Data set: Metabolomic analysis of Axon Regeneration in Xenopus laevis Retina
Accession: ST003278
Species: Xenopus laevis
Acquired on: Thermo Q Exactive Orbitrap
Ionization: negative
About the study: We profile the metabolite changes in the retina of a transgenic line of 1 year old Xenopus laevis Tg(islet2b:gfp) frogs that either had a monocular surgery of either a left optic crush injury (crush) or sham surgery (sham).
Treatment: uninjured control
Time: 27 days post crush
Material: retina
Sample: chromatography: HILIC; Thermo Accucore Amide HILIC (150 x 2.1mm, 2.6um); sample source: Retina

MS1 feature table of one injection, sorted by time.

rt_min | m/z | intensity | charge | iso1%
3.03 | 344.979 | 1.4e4 | - | -
3.03 | 178.977 | 1.2e4 | - | -
3.03 | 199.809 | 3.2e3 | - | -
3.03 | 789.412 | 2.2e3 | - | -
3.03 | 230.986 | 2.1e3 | - | -
3.05 | 189.857 | 3.4e4 | - | -
3.05 | 190.928 | 3.2e4 | - | -
3.05 | 186.103 | 2.8e4 | - | -
3.05 | 209.068 | 2.5e4 | 1 | 4
3.05 | 68.994 | 2.3e4 | - | -
3.05 | 257.053 | 2.2e4 | - | -
3.05 | 139.001 | 1.8e4 | - | -
3.05 | 180.899 | 1.5e4 | - | -
3.05 | 209.833 | 1.4e4 | - | -
3.05 | 168.989 | 1.3e4 | - | -
3.05 | 173.084 | 1.3e4 | 1 | 14
3.05 | 316.948 | 1.1e4 | - | -
3.05 | 300.097 | 1.0e4 | 1 | 24
3.05 | 172.091 | 8.0e3 | - | -
3.05 | 259.050 | 7.0e3 | - | -
3.05 | 250.112 | 6.9e3 | - | -
3.05 | 159.869 | 5.3e3 | - | -
3.05 | 128.932 | 4.9e3 | - | -
3.05 | 321.103 | 4.9e3 | - | -
3.05 | 221.852 | 4.8e3 | - | -
3.05 | 199.799 | 4.8e3 | - | -
3.05 | 219.855 | 4.4e3 | - | -
3.05 | 249.099 | 4.4e3 | - | -
3.05 | 318.087 | 4.3e3 | - | -
3.05 | 177.844 | 3.9e3 | - | -
3.05 | 263.115 | 3.8e3 | - | -
3.05 | 224.803 | 3.6e3 | - | -
3.05 | 245.793 | 3.3e3 | - | -
3.05 | 140.912 | 3.1e3 | - | -
3.05 | 163.846 | 2.8e3 | - | -
3.05 | 179.841 | 2.8e3 | - | -
3.05 | 159.844 | 2.7e3 | - | -
3.05 | 518.074 | 2.4e3 | - | -
3.05 | 223.849 | 1.9e3 | - | -
3.05 | 182.899 | 1.9e3 | - | -
3.05 | 224.982 | 1.8e3 | - | -
3.05 | 224.077 | 1.7e3 | - | -
3.05 | 520.910 | 1.7e3 | - | -
3.05 | 210.823 | 1.6e3 | - | -
3.05 | 158.978 | 1.6e3 | - | -
3.05 | 91.876 | 1.6e3 | - | -
3.05 | 309.958 | 1.4e3 | - | -
3.07 | 248.960 | 2.2e4 | - | -
3.07 | 105.959 | 5.9e3 | - | -
3.07 | 87.714 | 2.8e3 | - | -
3.07 | 121.943 | 2.0e3 | - | -
3.07 | 112.989 | 1.5e3 | - | -
3.07 | 264.136 | 1.4e3 | - | -
3.07 | 419.084 | 1.4e3 | - | -
3.08 | 162.835 | 2.3e3 | - | -
3.08 | 288.088 | 1.8e3 | - | -
3.10 | 288.087 | 2.5e3 | - | -
3.10 | 131.035 | 1.6e3 | - | -
3.12 | 186.103 | 2.6e4 | - | -
3.12 | 172.083 | 8.7e3 | - | -
3.12 | 228.994 | 5.9e3 | - | -
3.12 | 257.047 | 2.0e3 | - | -
3.12 | 200.034 | 1.8e3 | - | -
3.14 | 789.441 | 2.2e3 | - | -
3.15 | 194.988 | 1.2e4 | - | -
3.15 | 87.717 | 2.5e3 | - | -
3.17 | 160.843 | 7.2e3 | - | -
3.17 | 105.018 | 6.8e3 | - | -
3.17 | 118.013 | 6.6e3 | - | -
3.17 | 160.838 | 1.9e3 | - | -
3.17 | 126.921 | 1.5e3 | - | -
3.19 | 102.956 | 1.1e4 | - | -
3.19 | 104.953 | 4.6e3 | - | -
3.19 | 115.003 | 4.3e3 | - | -
3.19 | 90.993 | 4.0e3 | - | -
3.19 | 130.956 | 3.2e3 | - | -
3.19 | 91.011 | 2.7e3 | - | -
3.19 | 92.927 | 2.6e3 | - | -
3.19 | 89.023 | 2.5e3 | - | -
3.19 | 119.993 | 2.4e3 | - | -
3.22 | 87.717 | 2.1e3 | - | -
3.24 | 87.714 | 1.6e3 | - | -
3.27 | 233.219 | 1.4e3 | - | -
3.31 | 174.094 | 5.6e3 | - | -
3.33 | 148.006 | 3.3e4 | - | -
3.33 | 137.008 | 3.2e4 | - | -
3.33 | 421.227 | 2.8e4 | 1 | 20
3.33 | 186.103 | 2.8e4 | - | -
3.33 | 231.931 | 2.3e4 | - | -
3.33 | 316.948 | 2.3e4 | - | -
3.33 | 173.084 | 1.3e4 | - | -
3.33 | 384.935 | 1.1e4 | - | -
3.33 | 135.970 | 1.1e4 | - | -
3.33 | 172.084 | 1.0e4 | - | -
3.33 | 172.083 | 1.0e4 | - | -
3.33 | 194.988 | 9.3e3 | - | -
3.33 | 102.956 | 9.1e3 | - | -
3.33 | 264.934 | 8.8e3 | - | -
3.33 | 196.946 | 8.7e3 | - | -
3.33 | 114.016 | 8.1e3 | - | -
3.33 | 245.947 | 7.7e3 | - | -
3.33 | 146.965 | 7.0e3 | - | -
3.33 | 332.922 | 7.0e3 | - | -
3.33 | 170.943 | 6.5e3 | - | -
3.33 | 452.923 | 6.3e3 | - | -
3.33 | 114.989 | 6.3e3 | - | -
3.33 | 162.041 | 5.9e3 | - | -
3.33 | 238.931 | 5.5e3 | - | -
3.33 | 325.184 | 5.3e3 | - | -
3.33 | 214.021 | 4.6e3 | - | -
3.33 | 104.953 | 4.6e3 | - | -
3.33 | 267.953 | 4.3e3 | - | -
3.33 | 197.031 | 4.3e3 | - | -
3.33 | 145.941 | 3.7e3 | - | -
3.33 | 164.057 | 3.5e3 | - | -
3.33 | 400.909 | 3.3e3 | - | -
3.33 | 88.003 | 3.1e3 | - | -
3.33 | 185.022 | 2.9e3 | - | -
3.33 | 172.940 | 2.7e3 | - | -
3.33 | 204.944 | 2.6e3 | - | -
3.33 | 195.050 | 2.5e3 | - | -
3.33 | 135.075 | 2.3e3 | - | -
3.33 | 108.934 | 2.3e3 | - | -
3.33 | 116.927 | 2.2e3 | - | -
3.33 | 107.985 | 2.1e3 | - | -
3.33 | 167.931 | 2.1e3 | - | -
3.33 | 98.906 | 2.1e3 | - | -
3.33 | 87.718 | 1.9e3 | - | -
3.33 | 330.964 | 1.8e3 | - | -
3.33 | 789.456 | 1.8e3 | - | -
3.33 | 150.002 | 1.8e3 | - | -
3.33 | 131.035 | 1.4e3 | - | -
3.34 | 105.018 | 1.6e4 | - | -
3.34 | 126.935 | 5.6e3 | - | -
3.34 | 118.930 | 3.5e3 | - | -
3.34 | 87.714 | 2.6e3 | - | -
3.36 | 993.233 | 1.3e3 | - | -
3.38 | 164.835 | 2.9e4 | - | -
3.38 | 235.926 | 2.0e4 | - | -
3.38 | 186.001 | 1.6e4 | - | -
3.38 | 138.859 | 1.4e4 | - | -
3.38 | 172.867 | 1.2e4 | - | -
3.38 | 146.938 | 1.0e4 | - | -
3.38 | 249.942 | 8.9e3 | - | -
3.38 | 225.897 | 6.9e3 | - | -
3.38 | 179.902 | 6.7e3 | - | -
3.38 | 215.868 | 5.2e3 | - | -
3.38 | 293.089 | 3.0e3 | - | -
3.38 | 804.577 | 2.9e3 | - | -
3.38 | 217.865 | 2.1e3 | - | -
3.38 | 129.018 | 2.0e3 | - | -
3.38 | 87.713 | 1.9e3 | - | -
3.38 | 850.561 | 1.8e3 | - | -
3.38 | 265.019 | 1.8e3 | - | -
3.38 | 121.003 | 1.6e3 | - | -
3.38 | 789.410 | 1.4e3 | - | -
3.38 | 180.812 | 1.3e3 | - | -
3.43 | 87.713 | 2.0e3 | - | -
3.43 | 789.381 | 1.6e3 | - | -
3.47 | 128.958 | 1.8e4 | - | -
3.47 | 157.870 | 6.5e3 | - | -
3.47 | 384.935 | 5.9e3 | - | -
3.47 | 156.056 | 5.0e3 | - | -
3.47 | 259.050 | 3.6e3 | - | -
3.47 | 182.988 | 2.5e3 | - | -
3.48 | 180.972 | 2.9e4 | - | -
3.48 | 164.835 | 2.9e4 | - | -
3.48 | 248.960 | 2.4e4 | - | -
3.48 | 421.227 | 1.7e4 | - | -
3.48 | 186.001 | 1.5e4 | - | -
3.48 | 180.899 | 1.4e4 | - | -
3.48 | 138.859 | 1.3e4 | - | -
3.48 | 170.870 | 1.2e4 | - | -
3.48 | 129.975 | 1.1e4 | - | -
3.48 | 316.948 | 1.0e4 | - | -
3.48 | 139.001 | 5.6e3 | - | -
3.48 | 192.928 | 4.6e3 | - | -
3.48 | 264.934 | 4.0e3 | - | -
3.48 | 136.909 | 3.7e3 | - | -
3.48 | 170.943 | 3.3e3 | - | -
3.48 | 191.854 | 2.5e3 | - | -
3.48 | 181.899 | 2.1e3 | - | -
3.48 | 288.087 | 1.3e3 | - | -
3.50 | 112.988 | 1.6e3 | - | -
3.54 | 142.896 | 4.7e3 | - | -
3.54 | 197.802 | 2.4e3 | - | -
3.54 | 238.093 | 1.3e3 | - | -
3.57 | 107.993 | 1.3e4 | - | -
3.57 | 307.961 | 3.8e3 | - | -
3.57 | 224.827 | 1.6e3 | - | -
3.57 | 100.904 | 1.5e3 | - | -
3.59 | 180.972 | 2.4e4 | - | -
3.59 | 219.855 | 3.4e3 | - | -
3.59 | 218.817 | 2.1e3 | - | -
3.59 | 172.092 | 1.6e3 | - | -
3.59 | 253.827 | 1.4e3 | - | -
3.59 | 87.718 | 1.3e3 | - | -
3.64 | 227.793 | 2.3e3 | - | -
3.64 | 220.814 | 1.8e3 | - | -
3.66 | 221.800 | 1.3e4 | - | -
3.66 | 68.994 | 1.2e4 | - | -
3.66 | 223.798 | 9.8e3 | - | -
3.66 | 225.795 | 6.7e3 | - | -
3.66 | 239.760 | 2.3e3 | - | -
3.66 | 169.833 | 2.0e3 | - | -
3.68 | 186.103 | 1.6e4 | - | -
3.68 | 200.119 | 1.4e4 | - | -
3.68 | 157.872 | 8.0e3 | - | -
3.68 | 173.084 | 6.3e3 | - | -
3.68 | 157.870 | 4.9e3 | - | -
3.68 | 241.758 | 2.7e3 | - | -
3.68 | 135.030 | 2.7e3 | - | -
3.68 | 243.755 | 2.6e3 | - | -
3.68 | 159.868 | 2.6e3 | - | -
3.68 | 249.099 | 2.6e3 | - | -
3.68 | 177.865 | 2.1e3 | - | -
3.68 | 167.836 | 2.1e3 | - | -
3.68 | 157.967 | 1.9e3 | - | -
3.68 | 119.946 | 1.7e3 | - | -
3.68 | 177.844 | 1.3e3 | - | -
3.69 | 187.861 | 1.0e4 | - | -
3.71 | 257.819 | 3.2e4 | - | -
3.71 | 255.822 | 3.1e4 | - | -
3.71 | 180.972 | 2.5e4 | - | -
3.71 | 248.960 | 2.0e4 | - | -
3.71 | 189.857 | 1.5e4 | - | -
3.71 | 158.846 | 1.1e4 | - | -
3.71 | 135.970 | 9.5e3 | - | -
3.71 | 316.948 | 9.1e3 | - | -
3.71 | 259.816 | 8.8e3 | - | -
3.71 | 137.008 | 8.0e3 | - | -
3.71 | 172.867 | 7.3e3 | - | -
3.71 | 166.832 | 7.2e3 | - | -
3.71 | 209.833 | 6.7e3 | - | -
3.71 | 178.815 | 6.1e3 | - | -
3.71 | 197.803 | 4.1e3 | - | -
3.71 | 170.943 | 4.1e3 | - | -
3.71 | 221.852 | 3.9e3 | - | -
3.71 | 128.877 | 2.4e3 | - | -
3.71 | 256.822 | 2.3e3 | - | -
3.71 | 144.894 | 2.0e3 | - | -
3.71 | 185.865 | 1.8e3 | - | -
3.71 | 258.819 | 1.8e3 | - | -
3.71 | 368.084 | 1.8e3 | - | -
3.71 | 306.919 | 1.6e3 | - | -
3.71 | 207.918 | 1.5e3 | - | -
3.71 | 222.829 | 1.5e3 | - | -
3.71 | 194.924 | 1.3e3 | - | -
3.71 | 265.148 | 1.3e3 | - | -
3.73 | 187.860 | 2.4e4 | - | -
3.73 | 128.959 | 1.7e4 | - | -
3.73 | 524.278 | 9.1e3 | - | -
3.73 | 102.956 | 5.0e3 | - | -
3.73 | 305.963 | 3.8e3 | - | -
3.76 | 87.715 | 2.1e3 | - | -
3.78 | 190.928 | 1.8e4 | - | -
3.78 | 525.282 | 2.9e3 | - | -
3.78 | 87.709 | 1.3e3 | - | -
3.80 | 789.408 | 2.0e3 | - | -
3.82 | 87.710 | 1.9e3 | - | -
3.90 | 91.002 | 3.0e4 | - | -
3.90 | 92.927 | 2.5e3 | - | -
3.90 | 789.392 | 2.2e3 | - | -
3.92 | 316.948 | 1.6e4 | - | -
3.92 | 384.936 | 7.1e3 | - | -
3.92 | 452.923 | 4.7e3 | - | -
3.92 | 170.943 | 3.3e3 | - | -
3.92 | 112.987 | 2.6e3 | - | -
3.92 | 150.941 | 2.2e3 | - | -
3.92 | 602.302 | 1.7e3 | - | -
3.92 | 309.102 | 1.6e3 | - | -
3.94 | 248.960 | 3.2e4 | - | -
3.94 | 189.931 | 2.5e4 | - | -
3.94 | 148.006 | 2.5e4 | - | -
3.94 | 180.899 | 2.4e4 | - | -
3.94 | 231.931 | 2.3e4 | - | -
3.94 | 138.859 | 1.9e4 | - | -
3.94 | 146.938 | 1.5e4 | - | -
3.94 | 193.815 | 1.5e4 | - | -
3.94 | 421.227 | 1.4e4 | - | -
3.94 | 129.975 | 1.1e4 | - | -
3.94 | 186.001 | 1.1e4 | - | -
3.94 | 179.902 | 1.0e4 | - | -
3.94 | 135.970 | 1.0e4 | - | -
3.94 | 157.872 | 8.5e3 | - | -
3.94 | 204.944 | 6.8e3 | - | -
3.94 | 158.978 | 6.5e3 | - | -
3.94 | 192.928 | 6.1e3 | - | -
3.94 | 612.331 | 5.8e3 | 1 | 33
3.94 | 173.084 | 5.7e3 | - | -
3.94 | 145.941 | 5.2e3 | - | -
3.94 | 264.935 | 4.9e3 | - | -
3.94 | 182.022 | 4.8e3 | - | -
3.94 | 206.012 | 4.7e3 | - | -
3.94 | 142.896 | 4.5e3 | - | -
3.94 | 181.899 | 4.5e3 | - | -
3.94 | 196.946 | 4.4e3 | - | -
3.94 | 267.953 | 3.9e3 | - | -
3.94 | 258.916 | 3.8e3 | - | -
3.94 | 566.347 | 3.7e3 | - | -
3.94 | 127.000 | 3.6e3 | - | -
3.94 | 128.877 | 3.3e3 | - | -
3.94 | 232.932 | 3.3e3 | - | -
3.94 | 115.003 | 3.1e3 | - | -
3.94 | 192.051 | 2.6e3 | - | -
3.94 | 230.007 | 2.6e3 | - | -
3.94 | 260.140 | 2.5e3 | - | -
3.94 | 159.878 | 2.2e3 | - | -
3.94 | 540.331 | 2.1e3 | - | -
3.94 | 87.714 | 2.1e3 | - | -
3.94 | 164.004 | 1.7e3 | - | -
3.94 | 318.087 | 1.7e3 | - | -
3.94 | 167.931 | 1.6e3 | - | -
3.94 | 150.002 | 1.4e3 | - | -
3.94 | 556.318 | 1.3e3 | - | -
4.01 | 87.713 | 1.6e3 | - | -
4.02 | 105.018 | 9.2e3 | - | -
4.04 | 137.008 | 7.2e3 | - | -
4.06 | 130.956 | 2.8e3 | - | -
4.06 | 118.930 | 2.6e3 | - | -
4.08 | 170.870 | 3.3e4 | - | -
4.08 | 248.960 | 3.2e4 | - | -
4.08 | 189.931 | 3.2e4 | - | -
4.08 | 150.041 | 3.0e4 | - | -
4.08 | 158.846 | 2.8e4 | - | -
4.08 | 180.899 | 2.7e4 | - | -
4.08 | 128.959 | 2.5e4 | - | -
4.08 | 172.867 | 1.9e4 | - | -
4.08 | 105.018 | 1.7e4 | - | -
4.08 | 316.948 | 1.6e4 | - | -
4.08 | 196.047 | 1.4e4 | - | -
4.08 | 179.902 | 1.3e4 | - | -
4.08 | 146.938 | 1.3e4 | - | -
4.08 | 158.978 | 1.2e4 | - | -
4.08 | 421.227 | 1.1e4 | - | -
4.08 | 381.160 | 1.0e4 | - | -
4.08 | 102.956 | 1.0e4 | - | -
4.08 | 384.936 | 8.8e3 | - | -
4.08 | 186.018 | 8.6e3 | - | -
4.08 | 129.975 | 8.6e3 | - | -
4.08 | 259.816 | 8.6e3 | - | -
4.08 | 182.896 | 8.1e3 | - | -
4.08 | 126.880 | 6.6e3 | - | -
4.08 | 196.946 | 5.9e3 | - | -
4.08 | 145.941 | 5.9e3 | - | -
4.08 | 191.854 | 5.0e3 | - | -
4.08 | 204.944 | 4.9e3 | - | -
4.08 | 452.923 | 4.8e3 | - | -
4.08 | 182.022 | 4.6e3 | - | -
4.08 | 104.953 | 4.5e3 | - | -
4.08 | 155.970 | 4.5e3 | - | -
4.08 | 238.932 | 4.5e3 | - | -
4.08 | 264.935 | 4.4e3 | - | -
4.08 | 170.943 | 4.3e3 | - | -
4.08 | 298.096 | 4.2e3 | - | -
4.08 | 185.865 | 4.0e3 | - | -
4.08 | 203.947 | 3.9e3 | - | -
4.08 | 174.864 | 3.8e3 | - | -
4.08 | 181.899 | 3.7e3 | - | -
4.08 | 178.815 | 3.6e3 | - | -
4.08 | 306.919 | 3.2e3 | - | -
4.08 | 188.933 | 3.1e3 | - | -
4.08 | 162.835 | 2.9e3 | - | -
4.08 | 107.985 | 2.5e3 | - | -
4.08 | 184.886 | 2.5e3 | - | -
4.08 | 194.915 | 2.4e3 | - | -
4.08 | 197.889 | 2.4e3 | - | -
4.08 | 195.804 | 2.1e3 | - | -
4.08 | 194.924 | 2.0e3 | - | -
4.08 | 789.463 | 1.7e3 | - | -
4.08 | 144.894 | 1.7e3 | - | -
4.08 | 236.081 | 1.7e3 | - | -
4.08 | 138.906 | 1.6e3 | - | -
4.08 | 125.872 | 1.5e3 | - | -
4.08 | 157.967 | 1.4e3 | - | -
4.08 | 120.927 | 1.4e3 | - | -
4.08 | 157.862 | 1.4e3 | - | -
4.08 | 211.805 | 1.4e3 | - | -
4.08 | 220.814 | 1.3e3 | - | -
4.08 | 184.019 | 1.3e3 | - | -
4.08 | 94.989 | 1.2e3 | - | -
4.09 | 87.718 | 1.6e3 | - | -
4.13 | 187.860 | 1.8e4 | - | -
4.13 | 87.719 | 1.5e3 | - | -
4.16 | 144.991 | 6.6e3 | - | -
4.16 | 197.802 | 3.7e3 | - | -
4.16 | 247.890 | 2.0e3 | - | -
4.16 | 87.716 | 1.5e3 | - | -
4.18 | 193.815 | 3.3e4 | - | -
4.18 | 180.972 | 3.0e4 | - | -
4.18 | 248.960 | 2.1e4 | - | -
4.18 | 128.958 | 1.8e4 | - | -
4.18 | 179.902 | 1.4e4 | - | -
4.18 | 158.978 | 1.3e4 | - | -
4.18 | 186.018 | 1.0e4 | - | -
4.18 | 316.948 | 9.0e3 | - | -
4.18 | 196.047 | 8.1e3 | - | -
4.18 | 181.899 | 5.9e3 | - | -
4.18 | 104.953 | 5.8e3 | - | -
4.18 | 452.923 | 3.9e3 | - | -
